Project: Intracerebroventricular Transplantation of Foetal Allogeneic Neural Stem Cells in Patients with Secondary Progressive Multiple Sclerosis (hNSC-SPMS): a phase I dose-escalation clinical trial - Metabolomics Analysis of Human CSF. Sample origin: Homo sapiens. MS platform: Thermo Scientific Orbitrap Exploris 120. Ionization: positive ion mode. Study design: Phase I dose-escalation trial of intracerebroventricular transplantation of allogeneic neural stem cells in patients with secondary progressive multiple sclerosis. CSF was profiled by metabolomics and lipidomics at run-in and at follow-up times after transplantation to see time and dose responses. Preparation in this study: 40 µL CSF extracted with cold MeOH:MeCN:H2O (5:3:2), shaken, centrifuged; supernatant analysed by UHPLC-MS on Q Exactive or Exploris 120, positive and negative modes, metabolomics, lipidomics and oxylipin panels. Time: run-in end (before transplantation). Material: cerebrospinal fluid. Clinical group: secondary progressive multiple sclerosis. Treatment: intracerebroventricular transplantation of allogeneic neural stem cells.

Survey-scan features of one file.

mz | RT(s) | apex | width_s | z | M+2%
365.1936 | 283 | 4.8e4 | 23 | - | -
120.5257 | 283 | 4.8e4 | 19 | - | -
115.9642 | 284 | 2.1e5 | 14 | - | -
113.0295 | 284 | 5.1e4 | 3 | - | -
69.0698 | 284 | 5.0e4 | 3 | - | -
171.1014 | 284 | 4.7e4 | 5 | - | -
357.0670 | 285 | 5.0e4 | 16 | - | -
90.5071 | 285 | 3.9e5 | 4 | - | -
101.0599 | 285 | 6.3e4 | 4 | - | -
111.5302 | 285 | 5.1e4 | 5 | - | -
119.0295 | 287 | 1.2e5 | 5 | - | -
99.5147 | 287 | 6.4e4 | 2 | - | -
101.0109 | 287 | 6.3e4 | 5 | - | -
142.0863 | 288 | 5.0e4 | 3 | - | -
101.0599 | 288 | 6.3e4 | 2 | - | -
87.5057 | 288 | 5.9e4 | 5 | - | -
249.9573 | 290 | 5.0e4 | 4 | - | -
119.0294 | 290 | 9.7e4 | 3 | - | -
89.0024 | 290 | 5.0e4 | 1 | - | -
87.5055 | 291 | 6.5e4 | 3 | - | -
90.5071 | 292 | 3.8e5 | 1 | - | -
101.0599 | 292 | 6.4e4 | 6 | - | -
111.5302 | 292 | 5.6e4 | 7 | - | -
101.0116 | 292 | 8.6e4 | 2 | - | -
99.5141 | 292 | 8.3e4 | 4 | - | -
138.4800 | 292 | 4.7e4 | 2 | - | -
98.0159 | 293 | 6.3e4 | 4 | - | -
119.0294 | 293 | 8.5e4 | 1 | - | -
101.0118 | 293 | 6.6e4 | 3 | - | -
110.5417 | 293 | 5.5e4 | 2 | - | -
87.5057 | 294 | 5.6e4 | 4 | - | -
119.0294 | 295 | 9.4e4 | 4 | - | -
115.9642 | 295 | 1.4e5 | 2 | - | -
115.9642 | 297 | 1.6e5 | 1 | - | -
90.5071 | 297 | 4.0e5 | 3 | - | -
